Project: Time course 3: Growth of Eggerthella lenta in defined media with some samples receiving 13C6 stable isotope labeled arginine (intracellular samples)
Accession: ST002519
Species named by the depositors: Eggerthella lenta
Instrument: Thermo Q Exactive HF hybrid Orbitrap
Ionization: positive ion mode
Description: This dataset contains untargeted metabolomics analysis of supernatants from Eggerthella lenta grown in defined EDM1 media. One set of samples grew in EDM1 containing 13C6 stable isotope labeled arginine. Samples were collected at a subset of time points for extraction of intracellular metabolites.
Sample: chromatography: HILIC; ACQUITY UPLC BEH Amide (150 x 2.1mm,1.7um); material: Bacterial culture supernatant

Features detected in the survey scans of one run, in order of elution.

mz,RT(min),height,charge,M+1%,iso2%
117.0658,10.78,3.8e4,-,-,-
62.0602,10.78,2.7e4,-,-,-
114.9564,10.78,2.6e4,-,-,-
138.0552,10.78,2.6e4,-,-,-
159.0267,10.79,8.0e4,-,-,-
220.1703,10.79,4.5e4,-,-,-
73.0889,10.79,3.8e4,-,-,-
139.0504,10.79,3.5e4,-,-,-
161.0265,10.79,3.5e4,-,-,-
217.0825,10.79,3.2e4,-,-,-
125.0059,10.79,2.7e4,-,-,-
171.0766,10.79,2.6e4,-,-,-
570.7142,10.79,2.5e4,-,-,-
69.0700,10.79,2.4e4,-,-,-
119.1002,10.79,2.4e4,-,-,-
87.0999,10.80,1.3e5,-,-,-
106.0498,10.80,5.1e4,-,-,-
80.0496,10.80,3.7e4,-,-,-
91.0584,10.80,3.4e4,-,-,-
184.1337,10.80,3.4e4,-,-,-
160.1161,10.80,2.9e4,-,-,-
192.1013,10.80,2.3e4,-,-,-
197.1679,10.81,9.1e4,-,-,-
137.0711,10.81,3.5e4,-,-,-
174.1129,10.81,3.3e4,-,-,-
166.0819,10.81,3.3e4,-,-,-
113.1074,10.81,2.6e4,-,-,-
145.1053,10.81,2.2e4,-,-,-
126.0551,10.82,1.0e5,-,-,-
230.8902,10.82,6.1e4,-,-,-
229.2000,10.82,4.3e4,-,-,-
218.0843,10.82,3.9e4,-,-,-
73.0889,10.83,2.6e4,-,-,-
69.0448,10.83,2.3e4,-,-,-
214.1506,10.84,2.4e5,-,-,-
157.9905,10.84,2.7e4,-,-,-
119.0856,10.85,7.7e4,-,-,-
129.9800,10.85,3.4e4,-,-,-
512.8229,10.85,3.0e4,-,-,-
101.0791,10.87,1.4e5,-,-,-
196.2214,10.88,6.4e4,-,-,-
218.1532,10.88,4.6e4,-,-,-
199.9875,10.88,3.2e4,-,-,-
199.1072,10.88,2.7e4,-,-,-
366.8652,10.88,2.3e4,-,-,-
198.1739,10.89,5.6e4,-,-,-
118.0883,10.89,4.7e4,-,-,-
215.1498,10.89,4.6e4,-,-,-
130.9666,10.89,3.0e4,-,-,-
142.0977,10.89,2.8e4,-,-,-
185.0926,10.89,2.5e4,-,-,-
198.1769,10.90,2.7e5,-,-,-
562.3441,10.90,6.7e4,-,-,-
200.0743,10.90,5.1e4,-,-,-
106.0499,10.90,4.8e4,-,-,-
153.0659,10.91,3.1e4,-,-,-
125.0059,10.91,2.5e4,-,-,-
197.1680,10.92,8.8e4,-,-,-
214.0484,10.92,7.3e4,-,-,-
69.0448,10.92,3.3e4,-,-,-
161.9697,10.92,3.0e4,-,-,-
132.1214,10.92,2.5e4,-,-,-
106.0686,10.92,2.5e4,-,-,-
179.1435,10.92,2.4e4,-,-,-
119.0856,10.93,8.1e4,-,-,-
158.0197,10.93,6.9e4,-,-,-
114.9563,10.93,3.6e4,-,-,-
156.1020,10.93,3.0e4,-,-,-
193.1426,10.93,2.9e4,-,-,-
231.1057,10.94,9.2e4,-,-,-
227.2195,10.94,3.9e4,-,-,-
196.9437,10.94,3.2e4,-,-,-
197.0915,10.94,2.3e4,-,-,-
140.0821,10.94,2.2e4,-,-,-
142.9482,10.95,3.7e4,-,-,-
228.2318,10.95,3.7e4,-,-,-
115.1230,10.95,2.8e4,-,-,-
200.0743,10.96,5.8e4,-,-,-
73.0890,10.96,4.1e4,-,-,-
562.8451,10.96,4.0e4,-,-,-
150.1277,10.98,3.6e4,-,-,-
540.8325,10.98,3.6e4,-,-,-
147.9837,10.98,2.4e4,-,-,-
606.3697,10.99,3.9e4,-,-,-
72.0821,10.99,3.3e4,-,-,-
98.5121,10.99,2.8e4,-,-,-
138.0552,10.99,2.3e4,-,-,-
215.1052,11.00,1.3e5,-,-,-
119.1002,11.00,2.8e4,-,-,-
174.1129,11.00,2.7e4,-,-,-
131.9619,11.01,2.4e4,-,-,-
196.1615,11.02,1.9e5,-,-,-
100.1122,11.02,1.5e5,-,-,-
214.0534,11.02,9.2e4,-,-,-
158.0193,11.02,7.5e4,-,-,-
196.1521,11.02,6.6e4,-,-,-
140.9971,11.02,3.4e4,-,-,-
140.1073,11.02,2.9e4,-,-,-
215.0773,11.03,4.8e4,-,-,-
495.8144,11.03,3.8e4,-,-,-
304.8932,11.03,2.8e4,-,-,-
117.0912,11.03,2.6e4,-,-,-
462.1471,11.04,3.7e4,-,-,-
69.0700,11.04,3.0e4,-,-,-
217.0827,11.04,2.8e4,-,-,-
214.0501,11.05,6.4e4,-,-,-
106.0498,11.05,4.8e4,-,-,-
230.8902,11.05,4.1e4,-,-,-
155.0816,11.05,3.9e4,-,-,-
156.1020,11.05,3.0e4,-,-,-
89.0420,11.05,2.5e4,-,-,-
214.0550,11.06,1.2e5,-,-,-
93.0739,11.06,1.2e5,-,-,-
518.3179,11.06,4.1e4,-,-,-
153.1024,11.06,3.3e4,-,-,-
199.9876,11.06,2.9e4,-,-,-
142.1227,11.06,2.8e4,-,-,-
178.1233,11.06,2.4e4,-,-,-
168.1381,11.06,2.3e4,-,-,-
214.1190,11.07,1.3e5,-,-,-
77.0374,11.07,9.3e4,-,-,-
229.2000,11.07,3.5e4,-,-,-
172.0972,11.07,2.6e4,-,-,-
213.8687,11.08,4.3e4,-,-,-
213.9723,11.08,3.9e4,-,-,-
152.1284,11.08,3.1e4,-,-,-
165.0637,11.09,2.9e4,-,-,-
287.8886,11.09,2.8e4,-,-,-
214.9771,11.11,1.0e5,-,-,-
213.2077,11.11,9.8e4,-,-,-
214.1225,11.11,8.5e4,-,-,-
196.1872,11.11,5.8e4,-,-,-
101.0712,11.11,2.7e4,-,-,-
171.0766,11.12,4.1e4,-,-,-
86.0978,11.12,3.1e4,-,-,-
62.0602,11.12,3.0e4,-,-,-
103.9557,11.13,2.2e5,-,-,-
121.9663,11.13,1.4e5,-,-,-
123.9644,11.13,6.4e4,-,-,-
106.0498,11.13,4.9e4,-,-,-
159.0266,11.13,4.8e4,-,-,-
142.9591,11.13,3.6e4,-,-,-
144.1385,11.13,3.0e4,-,-,-
119.0713,11.13,2.9e4,-,-,-
179.0643,11.13,2.6e4,-,-,-
146.1179,11.13,2.3e4,-,-,-
196.1801,11.14,1.7e5,-,-,-
96.0444,11.14,1.0e5,-,-,-
105.9539,11.14,9.6e4,-,-,-
198.1956,11.14,7.3e4,-,-,-
288.1964,11.14,3.6e4,-,-,-
131.9619,11.14,3.4e4,-,-,-
193.1428,11.14,3.4e4,-,-,-
166.0978,11.14,3.0e4,-,-,-
131.0897,11.14,2.5e4,-,-,-
119.0856,11.15,7.8e4,-,-,-
219.0481,11.15,7.4e4,-,-,-
196.1192,11.15,6.9e4,-,-,-
218.1531,11.15,4.5e4,-,-,-
107.9669,11.15,3.4e4,-,-,-
157.1336,11.15,3.1e4,-,-,-
185.0927,11.15,2.4e4,-,-,-
141.0658,11.15,2.2e4,-,-,-
198.1339,11.16,2.8e4,-,-,-
189.1025,11.16,2.6e4,-,-,-
152.0707,11.16,2.4e4,-,-,-
371.3162,11.17,4.4e4,-,-,-
91.0584,11.17,3.6e4,-,-,-
147.9838,11.17,3.2e4,-,-,-
134.1063,11.17,3.1e4,-,-,-
495.8144,11.17,3.0e4,-,-,-
112.0507,11.17,2.9e4,-,-,-
196.1560,11.18,8.5e4,-,-,-
106.0498,11.18,4.6e4,-,-,-
200.1641,11.18,4.6e4,-,-,-
214.1262,11.20,9.1e4,-,-,-
118.0884,11.20,4.7e4,-,-,-
184.1337,11.20,3.3e4,-,-,-
113.1074,11.20,3.1e4,-,-,-
182.1905,11.20,2.9e4,-,-,-
158.0141,11.20,2.7e4,-,-,-
158.0639,11.20,2.7e4,-,-,-
142.9915,11.20,2.4e4,-,-,-
106.0734,11.20,2.3e4,-,-,-
160.1161,11.20,2.2e4,-,-,-
214.0463,11.21,6.1e4,-,-,-
101.0791,11.22,1.5e5,-,-,-
159.0266,11.22,5.5e4,-,-,-
174.1130,11.22,2.3e4,-,-,-
173.1284,11.23,4.9e4,-,-,-
188.1289,11.23,3.3e4,-,-,-
562.8457,11.23,3.1e4,-,-,-
144.1384,11.23,2.7e4,-,-,-
214.1299,11.24,8.8e4,-,-,-
214.0413,11.24,6.5e4,-,-,-
106.0499,11.24,4.1e4,-,-,-
214.1223,11.25,1.3e5,-,-,-
298.8781,11.25,3.0e4,-,-,-
512.8232,11.25,2.5e4,-,-,-
196.2208,11.26,7.0e4,-,-,-
198.1957,11.26,6.7e4,-,-,-
218.0843,11.26,4.7e4,-,-,-
471.7964,11.26,4.1e4,-,-,-
103.0543,11.26,4.1e4,-,-,-
199.9753,11.26,3.3e4,-,-,-
518.3180,11.26,3.2e4,-,-,-
217.0825,11.26,3.2e4,-,-,-
160.0970,11.26,2.7e4,-,-,-
108.0445,11.26,2.6e4,-,-,-
149.9530,11.26,2.4e4,-,-,-
650.3970,11.26,2.3e4,-,-,-
213.9724,11.27,5.2e4,-,-,-
160.0311,11.27,4.0e4,-,-,-
570.7132,11.27,2.5e4,-,-,-
126.9897,11.27,2.2e4,-,-,-
214.9719,11.28,1.8e5,-,-,-
213.2129,11.28,1.7e5,-,-,-
215.1031,11.28,1.6e5,-,-,-
214.1406,11.28,9.0e4,-,-,-
214.0488,11.28,8.6e4,-,-,-
119.0856,11.28,7.5e4,-,-,-
304.8930,11.28,3.0e4,-,-,-
133.0795,11.28,3.0e4,-,-,-
154.1228,11.28,2.6e4,-,-,-
133.0992,11.28,2.6e4,-,-,-
206.0668,11.30,4.2e4,-,-,-
540.8322,11.30,3.1e4,-,-,-
231.1303,11.31,6.9e4,-,-,-
141.9836,11.31,2.6e4,-,-,-
165.1026,11.31,2.5e4,-,-,-
100.0773,11.32,4.9e4,-,-,-
98.5121,11.32,3.5e4,-,-,-
214.0670,11.33,2.2e5,-,-,-
197.1686,11.33,5.2e4,-,-,-
606.8716,11.33,2.6e4,-,-,-
198.1951,11.34,6.3e4,-,-,-
195.1225,11.34,4.7e4,-,-,-
584.8594,11.34,4.0e4,-,-,-
199.9876,11.34,3.5e4,-,-,-
142.9915,11.34,2.5e4,-,-,-
72.0819,11.34,2.4e4,-,-,-
215.1507,11.36,5.0e4,-,-,-
301.8885,11.36,3.9e4,-,-,-
227.2196,11.36,3.4e4,-,-,-
141.0659,11.36,3.0e4,-,-,-
106.0686,11.37,2.8e4,-,-,-
89.0794,11.37,2.4e4,-,-,-
84.0809,11.38,2.1e5,-,-,-
84.0445,11.38,1.6e5,-,-,-
126.0551,11.38,1.3e5,-,-,-
214.0491,11.38,8.7e4,-,-,-
197.1679,11.38,7.7e4,-,-,-
215.0769,11.38,5.8e4,-,-,-
106.0499,11.38,5.0e4,-,-,-
587.7404,11.38,4.1e4,-,-,-
185.0926,11.38,3.8e4,-,-,-
119.1002,11.38,2.6e4,-,-,-
214.1264,11.40,1.0e5,-,-,-
231.1029,11.40,8.8e4,-,-,-
214.0407,11.40,6.6e4,-,-,-
200.0742,11.40,6.3e4,-,-,-
200.1640,11.40,4.1e4,-,-,-
62.0602,11.40,3.4e4,-,-,-
131.0897,11.40,2.6e4,-,-,-
144.0811,11.42,3.4e4,-,-,-
192.1015,11.42,3.1e4,-,-,-
151.0866,11.42,2.9e4,-,-,-
154.1227,11.42,2.9e4,-,-,-
214.1328,11.43,5.7e4,-,-,-
103.1230,11.43,2.4e4,-,-,-
121.9663,11.44,1.0e5,-,-,-
288.1965,11.44,3.5e4,-,-,-
152.9475,11.44,2.9e4,-,-,-
158.0637,11.44,2.8e4,-,-,-
214.3118,11.45,4.3e4,-,-,-
113.1074,11.45,3.8e4,-,-,-
153.1024,11.45,3.7e4,-,-,-
214.0497,11.46,8.5e4,-,-,-
159.0266,11.46,6.1e4,-,-,-
213.9748,11.46,5.8e4,-,-,-
304.8932,11.46,4.1e4,-,-,-
105.0448,11.47,2.4e5,-,-,-
97.9689,11.47,2.3e5,-,-,-
113.9638,11.47,2.0e5,-,-,-
101.0791,11.47,1.5e5,-,-,-
197.1683,11.47,7.6e4,-,-,-
196.1527,11.47,6.9e4,-,-,-
215.0740,11.47,4.1e4,-,-,-
230.0856,11.47,3.7e4,-,-,-
220.1706,11.47,3.0e4,-,-,-
145.1336,11.47,2.8e4,-,-,-
157.1336,11.47,2.5e4,-,-,-
140.0821,11.47,2.4e4,-,-,-
100.1122,11.48,1.5e5,-,-,-
119.0856,11.48,7.8e4,-,-,-
107.9669,11.48,3.3e4,-,-,-
165.0638,11.48,2.9e4,-,-,-
536.1660,11.48,2.7e4,-,-,-
138.0553,11.48,2.6e4,-,-,-
183.1500,11.48,2.4e4,-,-,-
199.9753,11.49,3.3e4,-,-,-
214.9774,11.50,1.0e5,-,-,-
132.1078,11.50,4.9e4,-,-,-
215.0347,11.50,4.8e4,-,-,-
106.0499,11.50,4.2e4,-,-,-
119.0712,11.50,2.5e4,-,-,-
104.1070,11.50,2.4e4,-,-,-
178.1232,11.50,2.2e4,-,-,-
146.1178,11.50,2.2e4,-,-,-
183.9890,11.53,5.1e4,-,-,-
195.1229,11.53,4.8e4,-,-,-
183.1130,11.53,3.3e4,-,-,-
540.8335,11.53,3.1e4,-,-,-
74.0975,11.53,2.5e4,-,-,-
106.0733,11.53,2.4e4,-,-,-
90.9767,11.54,3.3e4,-,-,-
140.1072,11.54,2.8e4,-,-,-
160.0970,11.54,2.7e4,-,-,-
124.0757,11.54,2.4e4,-,-,-
103.9556,11.55,1.5e5,-,-,-
214.0463,11.55,7.4e4,-,-,-
123.9644,11.55,5.5e4,-,-,-
105.9539,11.56,7.5e4,-,-,-
87.0442,11.56,4.0e4,-,-,-
198.1769,11.57,2.7e5,-,-,-
122.0812,11.57,4.5e4,-,-,-
101.1074,11.57,4.3e4,-,-,-
103.0543,11.57,3.8e4,-,-,-
628.3839,11.57,3.7e4,-,-,-
69.0448,11.57,3.3e4,-,-,-
75.0554,11.57,3.2e4,-,-,-
169.1338,11.57,3.0e4,-,-,-
166.0977,11.57,2.7e4,-,-,-
185.1281,11.57,2.3e4,-,-,-
70.0652,11.58,2.5e5,-,-,-
214.1297,11.58,1.0e5,-,-,-
158.0195,11.58,7.5e4,-,-,-
198.1739,11.58,6.0e4,-,-,-
106.0499,11.58,4.1e4,-,-,-
213.1240,11.58,3.5e4,-,-,-
132.1213,11.58,3.3e4,-,-,-
73.0888,11.58,3.2e4,-,-,-
584.8592,11.58,2.7e4,-,-,-
288.1964,11.60,3.3e4,-,-,-
87.0635,11.60,2.9e4,-,-,-
189.1025,11.60,2.8e4,-,-,-
69.0701,11.60,2.6e4,-,-,-
214.1259,11.61,7.8e4,-,-,-
197.1680,11.61,6.3e4,-,-,-
218.1533,11.61,5.5e4,-,-,-
84.0445,11.63,2.0e5,-,-,-
119.0856,11.63,9.5e4,-,-,-
214.2109,11.63,5.3e4,-,-,-
159.0266,11.63,5.2e4,-,-,-
132.1078,11.63,4.5e4,-,-,-
606.3700,11.63,4.2e4,-,-,-
142.0978,11.63,4.1e4,-,-,-
228.2326,11.63,3.7e4,-,-,-
73.0888,11.63,3.3e4,-,-,-
196.9431,11.63,2.8e4,-,-,-
144.1384,11.63,2.4e4,-,-,-
101.0791,11.64,1.6e5,-,-,-
196.2222,11.64,4.5e4,-,-,-
200.1640,11.64,4.1e4,-,-,-
184.1337,11.64,2.5e4,-,-,-
141.9836,11.64,2.4e4,-,-,-
118.1227,11.64,2.2e4,-,-,-
158.0345,11.65,6.8e4,-,-,-
213.9671,11.65,5.0e4,-,-,-
227.2195,11.65,3.5e4,-,-,-
119.1001,11.65,2.3e4,-,-,-
118.0679,11.67,3.6e4,-,-,-
199.9877,11.68,3.9e4,-,-,-
126.0663,11.68,2.6e4,-,-,-
158.0645,11.68,2.4e4,-,-,-
141.0659,11.69,2.8e4,-,-,-
128.1183,11.69,2.3e4,-,-,-
198.1958,11.71,6.2e4,-,-,-
196.1870,11.71,5.5e4,-,-,-
215.0772,11.71,4.9e4,-,-,-
152.1284,11.71,3.7e4,-,-,-
188.1289,11.71,3.5e4,-,-,-
496.3056,11.71,2.7e4,-,-,-
160.1332,11.71,2.7e4,-,-,-
214.0671,11.72,2.5e5,-,-,-
158.0242,11.72,2.1e5,-,-,-
197.1678,11.72,7.1e4,-,-,-
214.0400,11.72,6.9e4,-,-,-
301.8886,11.72,4.3e4,-,-,-
139.0504,11.72,4.0e4,-,-,-
106.0496,11.72,3.4e4,-,-,-
153.0660,11.72,3.4e4,-,-,-
144.0811,11.72,3.2e4,-,-,-
171.1128,11.72,3.2e4,-,-,-
142.9482,11.72,2.9e4,-,-,-
217.0837,11.72,2.8e4,-,-,-
168.1382,11.72,2.2e4,-,-,-
214.0500,11.73,1.2e5,-,-,-
650.3972,11.73,4.5e4,-,-,-
154.0445,11.73,3.9e4,-,-,-
